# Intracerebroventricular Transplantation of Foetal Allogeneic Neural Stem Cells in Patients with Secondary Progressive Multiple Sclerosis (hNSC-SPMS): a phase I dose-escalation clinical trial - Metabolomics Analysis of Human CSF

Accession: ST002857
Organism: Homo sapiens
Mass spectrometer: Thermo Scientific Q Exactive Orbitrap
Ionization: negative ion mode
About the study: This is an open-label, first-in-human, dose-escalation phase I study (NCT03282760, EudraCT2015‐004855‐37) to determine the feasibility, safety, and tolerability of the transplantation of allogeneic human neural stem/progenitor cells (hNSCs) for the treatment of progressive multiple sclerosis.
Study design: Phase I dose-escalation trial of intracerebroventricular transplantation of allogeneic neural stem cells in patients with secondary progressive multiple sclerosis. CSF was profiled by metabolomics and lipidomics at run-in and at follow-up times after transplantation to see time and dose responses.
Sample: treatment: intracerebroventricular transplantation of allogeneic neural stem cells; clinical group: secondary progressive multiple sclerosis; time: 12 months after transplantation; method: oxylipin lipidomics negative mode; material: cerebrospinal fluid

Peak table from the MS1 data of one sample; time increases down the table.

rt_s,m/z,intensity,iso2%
35,343.8936,9.0e4,-
35,259.0785,7.9e4,-
35,232.9315,7.5e4,-
35,457.8743,7.2e4,-
35,338.9672,6.2e4,-
35,292.9744,1.4e5,-
35,380.9389,1.4e5,-
35,306.9899,1.4e5,-
35,216.9367,1.2e5,-
35,270.9921,1.1e5,-
35,285.0078,1.1e5,-
35,338.9795,7.8e4,-
35,680.8836,3.0e5,-
35,326.9032,2.9e5,-
35,748.8708,2.2e5,-
35,365.8879,1.9e5,-
35,411.8808,1.5e5,-
35,352.9121,1.3e5,-
35,242.9433,1.2e5,-
35,297.9005,1.1e5,-
35,378.9171,1.1e5,-
35,420.9830,1.0e5,-
35,682.8827,1.0e5,-
35,406.9671,1.0e5,-
35,514.8927,8.6e4,-
35,446.9052,7.7e4,-
35,342.8728,7.6e4,-
35,374.9771,7.6e4,-
35,229.0685,5.5e4,-
35,129.9745,5.4e4,-
35,274.8853,5.2e4,-
35,334.9457,5.1e4,-
35,154.9951,5.0e4,-
35,337.8932,4.7e4,-
35,336.9419,4.5e4,-
36,428.9612,1.8e5,-
36,396.8908,1.7e5,-
36,329.9015,1.6e5,-
36,258.9157,1.5e5,-
36,462.8780,1.3e5,-
